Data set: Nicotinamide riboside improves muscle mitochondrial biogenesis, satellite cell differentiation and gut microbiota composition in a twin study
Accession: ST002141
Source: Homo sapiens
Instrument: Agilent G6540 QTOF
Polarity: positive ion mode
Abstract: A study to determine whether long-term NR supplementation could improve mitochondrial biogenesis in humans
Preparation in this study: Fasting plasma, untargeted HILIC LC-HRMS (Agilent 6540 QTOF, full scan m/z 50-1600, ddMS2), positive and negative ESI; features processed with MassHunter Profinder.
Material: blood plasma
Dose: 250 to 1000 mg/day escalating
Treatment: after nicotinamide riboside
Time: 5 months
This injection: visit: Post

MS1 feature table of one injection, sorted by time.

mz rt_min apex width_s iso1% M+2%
1074.978 6.45 4.2e2 6 96 -
1460.952 6.45 4.1e2 5 - -
425.366 6.45 3.9e2 18 - -
1059.007 6.46 1.4e3 6 - -
1092.954 6.46 9.0e2 4 38 -
1435.958 6.46 7.5e2 6 - -
1035.028 6.46 6.5e2 6 - -
146.081 6.46 5.5e2 34 - -
876.011 6.46 5.4e2 6 - -
1076.482 6.46 4.1e2 4 118 -
813.089 6.46 4.0e2 5 - -
408.370 6.47 1.0e3 7 - -
1405.015 6.47 9.9e2 7 - -
1082.997 6.47 8.1e2 11 - -
787.950 6.47 7.3e2 6 60 -
1090.953 6.47 5.7e2 6 - -
527.435 6.47 5.6e2 48 - -
1248.986 6.47 4.6e2 3 - -
282.280 6.47 4.4e2 11 - -
381.985 6.48 8.0e2 4 - -
370.000 6.48 7.0e2 14 - -
276.193 6.48 6.1e2 9 - -
537.535 6.49 9.0e2 11 36 -
712.998 6.49 7.9e2 10 - -
232.014 6.49 7.5e2 6 - -
786.953 6.49 4.7e2 8 - -
734.985 6.49 4.6e2 2 - -
1408.009 6.49 4.6e2 4 - -
735.983 6.50 1.1e3 6 - -
193.143 6.50 7.2e2 28 - -
239.147 6.50 6.9e2 6 - -
142.097 6.50 5.3e2 20 - -
428.338 6.50 4.8e2 13 - -
809.927 6.50 4.8e2 10 - -
737.990 6.50 4.2e2 10 - -
112.039 6.50 4.1e2 6 - -
565.561 6.50 4.1e2 6 - -
378.325 6.50 3.9e2 10 - -
713.005 6.51 8.4e2 9 - -
1081.992 6.51 7.6e2 10 - -
1080.989 6.51 4.6e2 7 - -
746.948 6.51 4.3e2 7 - -
367.992 6.52 2.2e3 7 - -
394.163 6.52 8.0e2 7 - -
468.091 6.52 4.8e2 10 - -
141.065 6.52 4.2e2 21 - -
384.972 6.52 3.8e2 12 - -
273.040 6.53 4.7e2 7 - -
158.092 6.54 6.2e2 4 - -
229.197 6.54 5.4e2 13 - -
162.113 6.54 4.7e2 4 - -
544.095 6.55 1.9e3 3 - -
868.122 6.55 1.8e3 2 34 -
70.065 6.55 1.2e3 2 - -
890.104 6.55 1.1e3 2 - -
889.099 6.55 1.0e3 2 - -
867.113 6.55 9.2e2 2 - -
220.066 6.55 7.6e2 2 - -
115.086 6.55 4.2e2 4 - -
219.097 6.56 1.1e3 5 - -
543.088 6.56 9.5e2 3 - -
566.076 6.56 9.0e2 3 - -
600.466 6.57 5.3e2 23 - -
195.186 6.57 5.2e2 16 - -
164.092 6.58 1.4e3 2 - -
116.070 6.58 1.1e3 7 - -
227.174 6.58 7.9e2 20 - -
276.197 6.58 5.9e2 6 - -
226.159 6.58 5.6e2 10 - -
367.004 6.58 4.7e2 9 - -
272.233 6.58 4.7e2 17 - -
225.132 6.59 7.6e2 7 - -
435.321 6.59 6.8e2 12 - -
372.346 6.59 5.7e2 6 - -
182.962 6.60 5.7e2 12 - -
266.223 6.60 4.1e2 5 - -
171.150 6.60 4.0e2 8 - -
384.400 6.60 4.0e2 10 - -
390.981 6.61 1.4e3 9 - -
237.233 6.61 5.7e2 11 - -
365.105 6.61 5.6e2 7 - -
488.949 6.61 5.4e2 13 - -
311.314 6.61 5.3e2 21 - -
223.988 6.61 5.1e2 11 - -
171.077 6.62 8.5e2 8 - -
377.325 6.62 6.7e2 27 - -
208.134 6.62 5.7e2 9 - -
279.161 6.62 4.9e2 12 - -
358.094 6.62 4.3e2 4 - -
389.974 6.63 7.7e2 12 - -
56.049 6.63 5.2e2 6 - -
316.321 6.63 4.9e2 44 - -
145.076 6.63 4.8e2 29 - -
378.325 6.64 4.5e2 7 - -
469.394 6.64 4.4e2 3 - -
483.405 6.64 4.3e2 5 - -
679.514 6.64 4.1e2 10 - -
724.982 6.65 5.2e2 9 - -
333.300 6.65 4.1e2 10 - -
157.061 6.66 9.1e2 18 - -
257.222 6.66 4.6e2 8 - -
251.186 6.66 4.6e2 11 - -
453.398 6.66 4.2e2 23 - -
276.194 6.67 6.2e2 12 - -
145.985 6.67 5.5e2 37 - -
242.222 6.67 5.2e2 20 - -
398.979 6.67 4.4e2 10 - -
351.329 6.67 4.3e2 6 - -
571.460 6.68 4.7e2 12 - -
210.160 6.68 4.6e2 12 - -
312.362 6.68 4.0e2 10 - -
497.425 6.68 3.9e2 31 - -
142.097 6.69 5.9e2 13 - -
158.964 6.69 4.3e2 7 - -
416.146 6.69 3.9e2 7 - -
364.341 6.70 8.0e2 29 - -
419.998 6.70 7.7e2 9 - -
664.456 6.70 7.2e2 24 - -
746.961 6.71 4.5e2 15 - -
358.092 6.72 5.6e2 15 - -
157.133 6.72 4.6e2 21 - -
675.675 6.72 3.8e2 12 - -
288.289 6.73 1.3e3 19 - -
226.159 6.73 7.3e2 9 - -
428.380 6.73 3.9e2 3 - -
189.086 6.74 7.9e2 3 - -
239.149 6.74 7.2e2 12 - -
563.090 6.74 6.1e2 5 - -
538.539 6.74 4.4e2 32 - -
628.503 6.74 3.9e2 5 - -
424.001 6.74 3.8e2 11 - -
199.131 6.75 6.6e2 16 - -
243.288 6.75 6.1e2 18 - -
707.493 6.75 5.3e2 2 - -
90.935 6.75 4.7e2 23 - -
421.001 6.75 4.6e2 9 - -
273.256 6.75 4.3e2 6 - -
229.199 6.76 5.9e2 6 - -
421.999 6.76 4.2e2 10 - -
409.372 6.76 4.1e2 21 - -
104.071 6.77 1.6e3 26 - -
122.054 6.78 1.1e3 2 - -
237.232 6.78 5.1e2 17 - -
325.201 6.78 3.8e2 3 - -
130.159 6.79 1.8e3 134 - -
483.410 6.79 7.8e2 2 - -
156.113 6.79 5.0e2 23 - -
498.932 6.79 4.0e2 3 - -
185.057 6.80 1.0e3 2 - -
584.472 6.80 6.7e2 32 - -
437.348 6.80 4.2e2 20 - -
311.313 6.81 6.4e2 12 - -
123.054 6.81 3.9e2 13 - -
424.363 6.82 1.1e3 34 - -
276.196 6.82 7.6e2 21 - -
378.326 6.82 4.7e2 7 - -
223.988 6.83 5.0e2 7 - -
282.280 6.83 5.0e2 7 - -
147.983 6.83 4.8e2 4 - -
189.136 6.83 4.8e2 3 - -
398.974 6.84 6.0e2 5 - -
137.070 6.85 4.2e2 13 - -
707.490 6.85 4.2e2 21 - -
312.361 6.85 4.0e2 6 - -
325.201 6.85 4.0e2 4 - -
205.081 6.86 7.1e2 4 - -
708.508 6.86 7.1e2 26 - -
428.336 6.86 5.4e2 15 - -
468.969 6.86 4.7e2 9 - -
428.385 6.86 4.0e2 8 - -
675.675 6.87 4.4e2 16 - -
382.927 6.87 4.1e2 6 - -
125.986 6.88 5.9e2 26 - -
341.898 6.88 4.4e2 5 - -
103.050 6.89 4.4e2 8 - -
485.994 6.89 3.9e2 9 - -
384.347 6.91 8.9e2 62 - -
157.133 6.91 5.9e2 13 - -
377.325 6.92 5.4e2 7 - -
226.179 6.92 5.3e2 15 - -
658.507 6.92 5.1e2 7 - -
428.380 6.92 3.8e2 5 - -
116.071 6.93 4.8e2 13 - -
453.400 6.94 4.6e2 7 - -
112.038 6.95 4.5e2 12 - -
184.145 6.97 5.1e2 4 - -
358.368 6.97 3.9e2 10 - -
349.092 6.98 6.4e2 2 - -
375.065 6.98 6.1e2 4 - -
501.081 6.98 4.7e2 4 - -
365.065 6.99 1.3e3 4 - -
373.068 6.99 1.2e3 3 - -
502.088 6.99 9.7e2 4 29 -
387.048 6.99 8.8e2 4 - -
227.175 6.99 7.4e2 17 - -
483.408 6.99 6.6e2 23 - -
377.092 6.99 5.8e2 2 - -
130.086 6.99 5.6e2 4 - -
656.146 6.99 4.5e2 2 - -
333.128 6.99 3.9e2 2 - -
